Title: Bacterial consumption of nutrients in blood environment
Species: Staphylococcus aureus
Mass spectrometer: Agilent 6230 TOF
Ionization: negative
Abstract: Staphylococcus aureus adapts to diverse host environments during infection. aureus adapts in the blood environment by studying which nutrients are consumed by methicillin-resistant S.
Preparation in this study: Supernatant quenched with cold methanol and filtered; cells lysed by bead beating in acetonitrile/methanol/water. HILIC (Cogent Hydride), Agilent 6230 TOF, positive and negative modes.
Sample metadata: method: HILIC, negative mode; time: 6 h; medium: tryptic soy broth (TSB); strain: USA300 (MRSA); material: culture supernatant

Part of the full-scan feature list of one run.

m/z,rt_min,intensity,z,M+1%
505.182,3.22,1.4e4,-,-
155.864,3.22,1.3e4,-,-
329.135,3.22,1.1e4,-,-
333.096,3.22,1.1e4,-,-
274.885,3.22,8.8e3,-,-
317.109,3.22,7.9e3,-,-
178.025,3.22,7.5e3,-,-
623.202,3.22,6.8e3,-,-
464.139,3.22,6.5e3,-,-
403.143,3.22,6.3e3,-,-
351.088,3.23,3.3e4,-,-
395.110,3.23,2.2e4,-,-
154.927,3.23,2.0e4,-,-
287.122,3.23,1.8e4,-,-
849.338,3.23,1.5e4,1,48
301.139,3.23,1.5e4,-,-
229.043,3.23,1.4e4,-,-
263.076,3.23,1.2e4,-,-
458.162,3.23,1.1e4,-,-
543.221,3.23,7.4e3,-,-
292.078,3.23,6.5e3,-,-
248.041,3.23,6.0e3,-,-
478.169,3.25,2.0e4,-,-
448.159,3.25,1.2e4,1,35
256.060,3.25,1.2e4,-,-
273.054,3.25,9.3e3,-,-
235.042,3.25,7.1e3,-,-
969.297,3.25,6.3e3,-,-
502.192,3.25,6.2e3,-,-
208.933,3.25,6.0e3,-,-
179.054,3.27,2.7e4,-,-
391.128,3.27,1.6e4,-,-
273.106,3.27,1.4e4,-,-
1060.567,3.27,1.3e4,-,-
164.956,3.27,1.2e4,-,-
397.099,3.27,8.8e3,-,-
412.175,3.27,5.9e3,-,-
226.038,3.28,4.2e4,-,-
393.117,3.28,3.5e4,-,-
751.361,3.28,3.5e4,1,42
389.122,3.28,3.4e4,-,-
242.050,3.28,2.5e4,-,-
289.070,3.28,2.1e4,-,-
420.160,3.28,2.1e4,1,40
390.128,3.28,2.1e4,-,-
373.133,3.28,1.6e4,-,-
512.199,3.28,1.5e4,-,-
335.079,3.28,1.4e4,-,-
456.168,3.28,1.1e4,-,-
318.104,3.28,9.6e3,-,-
410.161,3.28,9.1e3,-,-
353.143,3.28,9.1e3,-,-
513.215,3.28,8.2e3,-,-
360.120,3.28,7.9e3,-,-
488.187,3.28,7.9e3,-,-
394.168,3.28,7.9e3,-,-
268.130,3.28,7.8e3,-,-
324.105,3.28,7.7e3,-,-
196.031,3.28,7.5e3,-,-
235.038,3.28,7.4e3,-,-
243.058,3.28,7.2e3,-,-
303.148,3.28,7.1e3,-,-
588.250,3.28,7.1e3,-,-
871.320,3.28,6.7e3,-,-
567.205,3.28,6.7e3,-,-
94.924,3.28,6.2e3,-,-
354.125,3.28,6.1e3,-,-
470.191,3.28,6.0e3,-,-
230.157,3.28,5.8e3,-,-
341.108,3.30,2.4e4,-,-
225.060,3.30,1.6e4,-,-
165.025,3.30,1.3e4,-,-
469.205,3.30,1.1e4,-,-
416.139,3.30,9.6e3,-,-
317.096,3.30,9.6e3,-,-
300.034,3.30,8.5e3,-,-
1021.608,3.30,7.3e3,-,-
832.455,3.30,6.1e3,-,-
773.339,3.30,6.1e3,-,-
572.500,3.30,6.0e3,-,-
432.020,3.30,5.7e3,-,-
312.059,3.32,2.2e4,-,-
367.096,3.32,1.0e4,-,-
92.927,3.32,1.0e4,-,-
247.052,3.32,9.2e3,-,-
1061.571,3.32,8.9e3,1,45
495.183,3.32,8.2e3,-,-
416.145,3.32,8.0e3,-,-
499.204,3.32,7.9e3,-,-
315.107,3.32,7.8e3,-,-
334.143,3.32,6.7e3,-,-
299.097,3.32,6.3e3,-,-
376.109,3.32,5.9e3,-,-
599.526,3.32,5.6e3,-,-
486.183,3.33,4.2e4,-,-
369.139,3.33,1.9e4,-,-
442.162,3.33,1.5e4,-,-
260.088,3.33,1.3e4,-,-
141.923,3.33,1.3e4,-,-
531.164,3.33,1.3e4,-,-
329.121,3.33,1.3e4,-,-
291.083,3.33,1.2e4,-,-
365.195,3.33,1.1e4,-,-
584.165,3.33,1.1e4,-,-
413.163,3.33,1.0e4,-,-
519.197,3.33,9.3e3,-,-
487.241,3.33,7.5e3,-,-
370.021,3.33,7.0e3,-,-
285.142,3.33,6.9e3,-,-
268.127,3.33,6.6e3,-,-
599.231,3.33,6.2e3,-,-
220.054,3.33,6.1e3,-,-
484.135,3.33,6.0e3,-,-
398.161,3.33,5.7e3,-,-
320.084,3.35,4.3e4,1,24
264.074,3.35,3.7e4,-,-
303.090,3.35,1.1e4,-,-
394.113,3.35,8.8e3,-,-
623.196,3.35,7.6e3,1,58
553.246,3.35,7.2e3,-,-
274.105,3.35,6.1e3,-,-
798.963,3.35,6.0e3,-,-
371.080,3.37,2.0e4,-,-
394.067,3.37,1.4e4,-,-
266.072,3.37,1.3e4,-,-
489.258,3.37,8.8e3,-,-
776.981,3.37,7.7e3,-,-
382.111,3.37,6.8e3,-,-
234.988,3.38,2.2e4,-,-
406.174,3.38,1.4e4,-,-
679.002,3.38,1.3e4,-,-
487.189,3.38,1.3e4,-,-
730.256,3.38,1.1e4,1,46
326.075,3.38,1.1e4,-,-
357.126,3.38,8.7e3,-,-
471.262,3.38,8.0e3,-,-
482.198,3.38,7.6e3,-,-
182.030,3.38,7.5e3,-,-
652.305,3.38,6.8e3,-,-
444.170,3.38,6.8e3,-,-
574.252,3.38,6.5e3,-,-
744.117,3.38,6.2e3,-,-
573.252,3.40,1.7e4,1,39
614.274,3.40,8.7e3,-,-
695.264,3.40,7.4e3,-,-
806.112,3.40,7.0e3,-,-
204.971,3.40,6.5e3,-,-
559.044,3.42,3.2e4,1,20
657.019,3.42,1.9e4,-,-
617.002,3.42,1.2e4,-,-
417.077,3.42,9.8e3,-,-
653.287,3.42,7.9e3,-,-
667.297,3.42,7.5e3,1,61
619.001,3.42,5.9e3,-,-
686.156,3.43,4.0e4,1,30
538.146,3.43,1.5e4,1,27
375.066,3.43,9.9e3,-,-
615.260,3.43,8.5e3,-,-
635.234,3.43,7.5e3,-,-
1057.908,3.43,7.1e3,-,-
1021.619,3.43,7.0e3,2,105
606.173,3.43,6.3e3,-,-
499.117,3.43,6.3e3,-,-
669.250,3.43,6.2e3,-,-
537.061,3.45,4.8e4,1,16
441.034,3.45,1.6e4,-,-
613.275,3.45,1.1e4,-,-
537.160,3.45,1.1e4,-,-
565.029,3.45,8.6e3,-,-
513.118,3.45,8.4e3,-,-
1043.102,3.45,5.7e3,-,-
617.239,3.47,8.8e3,-,-
565.032,3.47,8.7e3,-,-
714.327,3.47,7.6e3,-,-
655.232,3.47,7.3e3,-,-
498.061,3.47,6.2e3,-,-
981.101,3.47,5.7e3,-,-
601.237,3.48,3.3e4,-,-
521.177,3.48,1.1e4,-,-
837.297,3.48,7.7e3,-,-
959.111,3.48,7.1e3,-,-
575.062,3.48,6.8e3,-,-
833.395,3.48,6.2e3,-,-
584.172,3.48,5.7e3,-,-
831.386,3.50,3.8e4,-,-
497.043,3.50,3.5e4,1,18
901.159,3.50,3.3e4,1,30
580.101,3.50,3.0e4,-,-
507.075,3.50,2.6e4,1,23
685.242,3.50,2.1e4,-,-
214.082,3.50,1.4e4,-,-
1021.127,3.50,1.3e4,1,57
923.140,3.50,1.1e4,1,33
987.336,3.50,1.1e4,1,44
507.136,3.50,1.0e4,-,-
581.096,3.50,8.4e3,-,-
446.078,3.50,8.4e3,-,-
660.230,3.50,7.8e3,-,-
787.189,3.50,6.9e3,-,-
863.145,3.50,6.6e3,-,-
